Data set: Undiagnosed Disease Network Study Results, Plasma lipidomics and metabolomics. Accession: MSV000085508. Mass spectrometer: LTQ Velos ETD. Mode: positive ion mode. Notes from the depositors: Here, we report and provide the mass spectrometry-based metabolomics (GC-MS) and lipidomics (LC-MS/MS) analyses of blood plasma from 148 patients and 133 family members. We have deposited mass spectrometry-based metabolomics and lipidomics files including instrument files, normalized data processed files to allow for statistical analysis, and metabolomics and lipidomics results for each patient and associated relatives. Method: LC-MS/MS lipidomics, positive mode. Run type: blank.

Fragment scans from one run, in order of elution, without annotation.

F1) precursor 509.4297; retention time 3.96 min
Ion m/z	Relative %
479.4944	3
478.3721	24
357.3228	4
356.2725	100
154.0806	28
123.1223	3

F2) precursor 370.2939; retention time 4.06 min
Ion m/z	Relative %
352.1729	3
339.2420	7
217.0322	11
199.1449	31
175.2169	3
154.0802	36
123.0563	100
98.0419	9
95.1014	6
81.0812	11

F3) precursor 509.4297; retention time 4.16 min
Ion m/z	Relative %
478.2747	26
357.2300	3
356.2020	100
154.0226	28
123.0020	2

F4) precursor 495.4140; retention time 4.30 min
Ion m/z	Relative %
477.1630	6
465.4925	8
464.4397	33
439.2544	7
437.4389	7
357.3606	10
356.3069	100
342.3395	89
154.1717	22
140.1110	98

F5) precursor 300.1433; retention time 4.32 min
Ion m/z	Relative %
283.0853	100
258.8092	100
256.9117	49
255.2049	36
241.9096	66
241.2248	46
240.1401	100
223.0228	63
108.1071	60
96.9547	32

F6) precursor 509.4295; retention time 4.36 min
Ion m/z	Relative %
478.3549	29
357.1408	2
356.2319	100
154.0693	31
123.0875	2

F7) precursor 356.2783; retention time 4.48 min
Ion m/z	Relative %
339.2188	5
299.0166	6
298.2225	3
295.9692	3
268.1693	3
185.1714	18
154.1156	22
140.0523	69
123.0981	100
98.1246	5

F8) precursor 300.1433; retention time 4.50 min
Ion m/z	Relative %
300.1450	100
283.3369	40
242.9990	6
241.2672	11
217.0173	12
216.0714	8
214.9238	9
201.1703	5
199.1139	9
80.9721	12

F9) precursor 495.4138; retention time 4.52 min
Ion m/z	Relative %
477.2228	20
464.4011	37
452.9973	7
435.0565	10
357.3392	6
356.2993	94
342.3653	68
154.1161	34
140.1133	100
123.1432	9

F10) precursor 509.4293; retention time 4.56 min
Ion m/z	Relative %
509.4226	100
478.3588	17
356.2783	71
154.0564	19
123.1125	2

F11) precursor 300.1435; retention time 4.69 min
Ion m/z	Relative %
283.2318	100
282.1156	25
257.0687	11
242.0859	18
240.1444	17
203.0882	17
200.2246	12
199.1512	10
196.1607	8
168.0807	9

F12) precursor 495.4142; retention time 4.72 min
Ion m/z	Relative %
477.3599	13
464.3286	35
439.1224	13
436.0058	11
434.8979	11
356.1592	100
342.1773	50
154.0993	25
140.0149	85
123.0485	10

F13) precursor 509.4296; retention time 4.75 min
Ion m/z	Relative %
478.3338	31
357.2472	3
356.2509	100
154.0736	26
123.0101	3

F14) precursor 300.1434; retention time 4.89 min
Ion m/z	Relative %
283.1148	100
256.1236	20
254.2907	21
242.1217	29
240.9996	34
214.8295	34
209.0920	21
200.1602	29
195.1057	24
110.0270	23

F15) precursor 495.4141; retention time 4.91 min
Ion m/z	Relative %
477.1335	9
464.2650	35
460.4255	6
458.8236	5
437.0669	6
435.0927	11
356.2617	98
342.2270	72
154.0971	23
140.0471	100

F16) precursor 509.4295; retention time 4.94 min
Ion m/z	Relative %
478.3024	28
356.2020	100
154.0479	30
123.0581	3

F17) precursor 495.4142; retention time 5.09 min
Ion m/z	Relative %
477.2699	9
464.4245	40
439.2122	8
436.1728	10
435.0052	7
356.2744	100
342.3526	78
154.1247	21
140.0354	90
123.1072	9

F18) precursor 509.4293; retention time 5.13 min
Ion m/z	Relative %
478.3776	37
357.0416	2
356.2628	100
154.0805	36
123.0833	3

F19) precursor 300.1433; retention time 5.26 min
Ion m/z	Relative %
283.1561	100
272.2816	25
264.1767	23
258.2095	23
242.0438	27
229.7350	35
210.2592	19
199.1964	16
189.1112	39
187.7937	13

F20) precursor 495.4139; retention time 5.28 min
Ion m/z	Relative %
464.2313	37
439.2513	9
437.0127	21
434.9851	7
357.1763	5
356.2254	87
342.1959	66
154.1024	25
140.0415	100
123.0906	11

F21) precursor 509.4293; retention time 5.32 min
Ion m/z	Relative %
478.3611	30
356.2710	100
154.0651	26
123.0768	3

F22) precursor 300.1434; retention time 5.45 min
Ion m/z	Relative %
300.1424	100
283.1520	49
282.1891	15
263.8375	6
258.8686	10
255.7818	5
240.0382	8
206.9651	12
200.0159	16
107.9101	7

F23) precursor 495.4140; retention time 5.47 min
Ion m/z	Relative %
478.2488	5
464.2929	42
439.1832	7
412.9927	5
410.7947	6
356.2189	82
343.1793	8
342.2144	85
154.0384	24
140.0461	100

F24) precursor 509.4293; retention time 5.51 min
Ion m/z	Relative %
478.3173	29
356.2007	100
154.0420	31
123.0977	4

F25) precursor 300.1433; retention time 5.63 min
Ion m/z	Relative %
283.1383	100
281.9794	44
280.0718	13
258.1762	28
244.0990	14
240.0070	14
218.0273	18
212.0992	13
202.1127	11
199.0649	33

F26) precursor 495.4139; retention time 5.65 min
Ion m/z	Relative %
464.3928	23
439.3048	11
437.1848	6
435.1866	10
379.1831	4
356.2444	89
342.3119	66
154.0876	24
140.0590	100
123.0058	7

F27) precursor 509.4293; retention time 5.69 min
Ion m/z	Relative %
478.3163	26
356.2129	100
154.0567	28
123.0326	4

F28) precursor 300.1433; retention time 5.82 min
Ion m/z	Relative %
283.1897	53
282.1484	100
254.2324	14
252.1006	17
241.9920	37
240.0901	39
170.1181	49
159.0035	11
102.1376	20
80.9951	12

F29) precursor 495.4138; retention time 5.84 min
Ion m/z	Relative %
478.4123	6
464.4374	26
439.2539	7
436.9395	8
379.0385	7
356.3152	100
343.4096	6
342.2987	66
154.1508	14
140.1459	80

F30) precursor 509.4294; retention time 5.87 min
Ion m/z	Relative %
478.4423	31
357.2823	3
356.2536	100
154.0921	30
123.0458	4

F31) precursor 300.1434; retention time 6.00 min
Ion m/z	Relative %
283.1016	72
282.1247	100
272.1825	10
261.0624	8
254.1341	29
222.1695	22
200.1522	10
187.9998	8
107.9255	8
81.0318	8

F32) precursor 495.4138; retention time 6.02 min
Ion m/z	Relative %
477.2915	12
464.4092	25
436.8972	18
434.7462	4
410.8517	5
356.2824	100
343.2953	6
342.2357	57
154.0524	18
140.0808	72

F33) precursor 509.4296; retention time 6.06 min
Ion m/z	Relative %
478.3556	32
356.2538	100
154.0705	34
123.0808	4

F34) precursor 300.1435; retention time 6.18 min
Ion m/z	Relative %
284.1493	21
283.1669	100
282.2435	96
263.9480	25
242.7595	15
242.0143	26
240.9344	27
240.1678	23
181.1699	26
159.0168	25

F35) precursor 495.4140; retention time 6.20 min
Ion m/z	Relative %
476.8987	7
465.3890	5
464.3590	33
439.2281	5
435.0943	7
357.4111	6
356.1892	73
342.3299	55
140.8586	5
140.0297	100

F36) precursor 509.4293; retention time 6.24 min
Ion m/z	Relative %
478.3030	30
356.2151	100
154.0251	32
123.0040	3

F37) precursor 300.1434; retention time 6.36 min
Ion m/z	Relative %
284.1389	44
283.2527	45
264.1390	55
257.2167	51
242.0701	46
240.0973	46
226.1903	100
202.0643	64
169.1153	65
108.0499	73

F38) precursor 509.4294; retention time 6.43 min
Ion m/z	Relative %
478.3907	32
356.2566	100
154.0892	36
123.0511	4

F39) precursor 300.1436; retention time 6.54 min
Ion m/z	Relative %
283.1931	76
272.2851	22
257.1947	42
245.1028	22
243.1278	28
242.1065	100
240.1563	83
224.0331	24
215.0187	31
200.1208	45

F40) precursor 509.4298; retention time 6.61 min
Ion m/z	Relative %
478.3156	32
356.2383	100
154.0734	34
123.0644	4

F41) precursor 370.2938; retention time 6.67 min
Ion m/z	Relative %
339.2667	9
314.3012	3
233.2784	4
217.2223	8
199.0757	30
154.0762	33
123.0098	100
97.9611	10
95.0997	4
81.0163	11

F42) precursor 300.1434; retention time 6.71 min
Ion m/z	Relative %
283.2716	100
281.2760	11
271.1852	13
265.1909	24
258.9686	20
257.0884	20
188.0925	20
166.1757	12
137.1360	36
99.9815	31

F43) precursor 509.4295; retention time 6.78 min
Ion m/z	Relative %
491.4166	2
478.3557	30
356.2584	100
154.0653	31
123.1069	3

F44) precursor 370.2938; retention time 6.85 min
Ion m/z	Relative %
370.2898	100
339.2492	6
217.2075	8
199.0457	28
189.1501	3
154.0539	46
123.0221	99
120.9807	3
98.0621	12
95.0872	5

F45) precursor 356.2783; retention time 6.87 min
Ion m/z	Relative %
339.0990	15
311.1458	11
298.9962	14
297.1250	8
217.1746	9
181.1076	10
140.1349	67
123.0175	100
98.0793	8
81.1004	12

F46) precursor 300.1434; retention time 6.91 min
Ion m/z	Relative %
283.2075	27
282.1784	100
258.2601	26
256.8273	31
254.0978	21
212.1789	18
200.2094	18
199.1402	57
165.0906	37
109.0288	11

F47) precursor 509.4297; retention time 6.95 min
Ion m/z	Relative %
491.1141	2
478.2897	28
356.1930	100
154.0215	27
123.0243	2

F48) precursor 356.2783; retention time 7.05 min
Ion m/z	Relative %
339.1326	22
299.0170	13
296.8354	8
258.1104	8
256.1774	16
230.0826	13
199.0905	21
185.1581	25
140.0942	99
123.0314	100

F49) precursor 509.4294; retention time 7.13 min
Ion m/z	Relative %
491.0646	2
478.3307	32
357.2263	2
356.2313	100
154.0895	29
123.1037	4

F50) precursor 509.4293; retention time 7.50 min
Ion m/z	Relative %
491.3862	4
478.3730	27
357.1913	3
356.2910	100
154.0468	28
123.0717	3

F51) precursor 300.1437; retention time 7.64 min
Ion m/z	Relative %
283.3062	81
282.2807	100
273.9171	8
258.0338	11
242.2769	26
240.9685	17
216.1530	12
200.2040	10
199.1003	10
80.9699	20

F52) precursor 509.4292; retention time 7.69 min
Ion m/z	Relative %
509.4265	100
491.2266	1
478.3944	20
450.7832	1
449.2000	1
357.3396	3
356.2899	66
154.1006	19
123.1108	2

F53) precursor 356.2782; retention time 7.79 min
Ion m/z	Relative %
341.1024	9
338.2437	16
296.2750	10
269.1815	13
267.9952	29
267.0275	21
198.9333	12
185.2247	9
140.0643	85
123.0219	100

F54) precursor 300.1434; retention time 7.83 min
Ion m/z	Relative %
283.3508	100
282.2248	91
264.1512	32
259.1072	48
242.1935	31
241.0960	26
240.2706	52
214.8056	37
172.1460	29
81.0499	29

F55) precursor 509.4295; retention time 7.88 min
Ion m/z	Relative %
491.1745	3
478.3461	27
357.0963	4
356.2536	100
154.0832	30

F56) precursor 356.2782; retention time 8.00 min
Ion m/z	Relative %
339.2535	7
338.2460	18
300.3394	9
299.0352	14
281.3481	5
185.1782	8
154.8468	8
154.1863	30
140.1331	100
123.0056	81

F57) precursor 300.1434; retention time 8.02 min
Ion m/z	Relative %
283.2185	100
282.2594	50
259.0598	16
255.9554	12
240.8546	23
236.2730	11
210.1987	9
201.1567	10
149.1178	10
80.9299	13

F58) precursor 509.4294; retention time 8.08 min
Ion m/z	Relative %
509.4346	100
491.3462	3
478.3665	19
451.3672	2
449.0815	2
357.3235	2
356.2981	76
154.1081	22
123.0495	2

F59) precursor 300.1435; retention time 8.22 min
Ion m/z	Relative %
283.1999	100
282.2772	59
272.2546	20
264.2622	19
257.2705	33
242.7556	23
241.8282	41
240.2439	29
107.9068	44
106.1034	44

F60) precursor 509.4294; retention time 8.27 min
Ion m/z	Relative %
491.3869	2
478.3388	27
449.2655	4
357.2341	3
356.2587	100
154.0782	30
123.0971	2

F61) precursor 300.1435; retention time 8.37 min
Ion m/z	Relative %
283.2162	93
282.0240	100
242.0992	22
241.0348	24
240.2871	30
199.2473	18
130.1264	13
107.9214	16
98.0677	20
95.0846	22

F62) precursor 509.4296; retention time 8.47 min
Ion m/z	Relative %
491.1834	4
478.4279	29
449.0070	2
357.2886	3
356.2170	100
154.0404	32
123.0239	3

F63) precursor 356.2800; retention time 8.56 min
Ion m/z	Relative %
287.1570	15
286.1824	20
285.0762	15
269.0849	57
268.0238	72
267.1459	42
199.1896	15
154.1212	15
140.0527	71
123.0395	100

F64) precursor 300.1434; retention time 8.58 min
Ion m/z	Relative %
283.2513	100
274.2018	13
240.9883	21
240.0943	35
200.0713	16
192.9844	15
163.1706	14
134.8298	17
107.9331	9
106.0504	11

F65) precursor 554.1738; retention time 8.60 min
Ion m/z	Relative %
537.3164	100
535.8690	7
519.2201	3
496.2618	8
495.4716	6
494.1059	6
469.7595	6
468.7658	13
371.0880	13
285.2585	7

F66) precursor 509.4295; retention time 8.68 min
Ion m/z	Relative %
478.3040	27
357.1586	4
356.2054	100
154.0790	28
123.0357	3

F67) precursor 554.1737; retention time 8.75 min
Ion m/z	Relative %
537.3789	100
536.4103	17
510.2173	5
494.6817	5
493.8075	15
473.2277	7
469.9273	5
468.9356	11
263.3324	5
177.0210	5

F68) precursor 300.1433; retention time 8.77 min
Ion m/z	Relative %
283.2920	100
282.2043	88
272.2511	39
258.7148	34
242.0305	52
214.9078	23
212.2596	16
199.0922	23
119.0217	30
88.0998	31

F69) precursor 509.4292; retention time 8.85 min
Ion m/z	Relative %
491.1095	2
479.2019	3
478.4157	24
451.0006	2
449.1295	3
424.9133	2
423.9895	2
357.2307	6
356.3014	100
154.0815	25

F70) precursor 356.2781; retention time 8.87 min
Ion m/z	Relative %
339.1328	13
338.2548	13
298.9288	14
297.8726	12
217.1373	15
154.1385	20
140.0272	100
122.9764	97
95.0846	10
81.0676	18

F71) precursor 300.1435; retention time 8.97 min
Ion m/z	Relative %
283.3105	100
282.1266	21
262.8814	15
255.0094	18
241.8807	18
240.1306	16
214.9736	49
200.1343	15
141.0728	13
114.0044	13

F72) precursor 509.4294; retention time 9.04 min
Ion m/z	Relative %
491.1436	3
478.3173	32
424.9608	2
357.1337	3
356.1920	100
154.0714	29
123.1046	4

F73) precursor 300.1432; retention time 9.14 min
Ion m/z	Relative %
300.1465	100
283.2805	65
264.1619	19
242.9843	50
242.0194	37
214.9545	22
175.1661	22
164.8390	16
107.8771	20
81.0142	15

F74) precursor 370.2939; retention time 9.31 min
Ion m/z	Relative %
339.3229	11
311.2117	5
273.2089	5
217.1382	10
199.1563	29
175.1407	5
154.0548	49
123.0255	100
95.1092	6
81.1144	9

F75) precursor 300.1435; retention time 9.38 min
Ion m/z	Relative %
283.1687	100
282.2017	20
269.1797	16
268.2075	16
244.2836	19
242.0965	7
241.1842	9
218.2642	9
215.1366	9
181.1495	12

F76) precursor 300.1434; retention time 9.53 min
Ion m/z	Relative %
284.2385	50
282.2449	62
271.3313	26
268.2406	62
265.1253	100
254.2466	30
239.9622	29
184.8699	23
182.1159	23
107.8589	24

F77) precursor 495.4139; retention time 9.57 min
Ion m/z	Relative %
477.2577	25
464.3280	34
439.1665	15
436.3817	13
410.8813	13
356.3461	100
343.2787	10
342.1936	72
154.0540	17
139.9995	79

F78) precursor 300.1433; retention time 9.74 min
Ion m/z	Relative %
282.2324	100
258.9664	52
255.0056	48
245.8538	97
241.7915	81
214.9975	78
197.0177	65
164.8907	64
95.0638	42
81.0290	55

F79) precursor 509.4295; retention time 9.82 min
Ion m/z	Relative %
478.3465	27
449.1885	2
423.8238	2
357.2504	2
356.2130	100
154.0301	30
122.9831	4

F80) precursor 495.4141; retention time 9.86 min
Ion m/z	Relative %
477.2307	16
464.3982	44
439.1338	12
435.2091	13
411.0056	17
357.1879	15
356.2145	100
342.1898	73
154.0594	24
139.9755	93

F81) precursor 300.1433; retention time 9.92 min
Ion m/z	Relative %
284.1165	22
283.2438	100
282.2600	27
256.1463	29
254.2099	76
251.1679	15
240.8795	23
239.2111	13
131.0395	31
80.9450	17

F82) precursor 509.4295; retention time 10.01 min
Ion m/z	Relative %
491.4203	4
478.2730	30
449.1984	3
357.1875	4
356.1935	100
154.0477	30
123.0702	2

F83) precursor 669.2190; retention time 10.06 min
Ion m/z	Relative %
651.5071	100
624.9651	34
611.7850	42
610.9722	68
608.9979	74
587.1500	47
584.9709	88
583.6791	70
554.0261	33
551.9301	38

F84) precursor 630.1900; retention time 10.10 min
Ion m/z	Relative %
612.4113	35
594.9667	46
447.0733	26
373.0019	100
372.1023	27
371.0968	57
357.0264	17
355.0066	13
225.0405	21
223.0381	45

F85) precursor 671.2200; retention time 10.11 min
Ion m/z	Relative %
654.5471	100
653.2209	82
635.1542	36
613.1561	67
612.3395	42
611.1136	80
589.7308	33
588.8745	55
585.9810	36
382.1915	35

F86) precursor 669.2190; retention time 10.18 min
Ion m/z	Relative %
662.7043	81
661.1211	59
651.5831	74
637.0499	58
611.4271	51
610.5299	100
609.1572	83
585.0000	85
584.0226	99
552.7484	73

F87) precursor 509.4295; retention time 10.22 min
Ion m/z	Relative %
491.4167	3
478.3828	29
357.2963	4
356.2410	100
154.0437	27
123.1396	4

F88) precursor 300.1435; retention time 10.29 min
Ion m/z	Relative %
283.1294	100
282.1520	60
264.3199	25
247.0429	22
243.1585	18
242.1895	21
240.2110	45
107.9729	45
102.1042	12
79.9695	18

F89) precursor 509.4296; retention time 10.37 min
Ion m/z	Relative %
491.3672	5
479.3583	3
478.3918	28
450.6506	2
449.1036	2
357.3164	4
356.2884	100
154.1142	31
123.0877	3

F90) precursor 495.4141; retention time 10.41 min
Ion m/z	Relative %
478.4451	21
477.3066	16
464.4658	25
436.9824	12
435.2321	15
410.9153	11
356.3153	100
342.2470	65
154.1276	27
140.1096	69

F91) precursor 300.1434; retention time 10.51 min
Ion m/z	Relative %
283.2166	100
258.2325	30
256.1171	13
242.3034	19
241.1526	33
240.1981	23
199.1736	11
185.2320	16
107.9937	15
83.0218	13

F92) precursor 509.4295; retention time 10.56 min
Ion m/z	Relative %
491.3694	3
479.3648	3
478.3385	33
450.5092	2
449.1562	3
424.8792	2
357.3517	3
356.2520	100
154.0744	31
123.1032	3

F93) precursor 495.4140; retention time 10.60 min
Ion m/z	Relative %
478.3676	35
477.3505	16
465.3478	11
464.3410	38
439.1837	15
356.2542	100
355.2681	10
342.3191	61
154.0856	12
140.1290	98

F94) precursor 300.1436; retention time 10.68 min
Ion m/z	Relative %
283.1467	100
259.0873	55
256.3004	44
243.0291	30
242.1443	77
240.1517	63
208.0885	20
199.1597	27
197.0182	18
154.0934	23

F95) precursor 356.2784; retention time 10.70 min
Ion m/z	Relative %
339.1821	16
325.3207	6
296.9867	16
270.8894	8
221.0639	7
217.1920	6
154.1411	22
140.0319	100
123.0379	95
98.0616	10

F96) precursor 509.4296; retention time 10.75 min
Ion m/z	Relative %
509.4312	100
491.0623	2
479.4583	2
478.3777	15
449.1732	2
424.0576	1
357.2565	3
356.2686	66
154.0677	21
123.0304	3

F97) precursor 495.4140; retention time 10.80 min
Ion m/z	Relative %
478.4218	38
477.3826	11
464.3992	40
439.2589	16
438.4344	15
356.2500	100
355.2841	22
342.2171	73
154.0863	15
140.1010	100

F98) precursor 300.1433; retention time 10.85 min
Ion m/z	Relative %
283.1898	100
240.9697	61
240.1387	41
215.0270	22
200.1313	37
159.1144	9
145.1073	15
132.1590	18
95.0283	19
80.9457	11

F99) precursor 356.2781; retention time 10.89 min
Ion m/z	Relative %
339.2405	9
338.2009	11
299.0115	7
268.2410	5
199.2110	10
185.1522	7
141.0630	8
140.1323	62
128.9648	4
123.0501	100

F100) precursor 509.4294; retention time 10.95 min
Ion m/z	Relative %
491.4142	3
478.3712	26
357.0790	4
356.1822	100
154.0296	31
123.0494	4
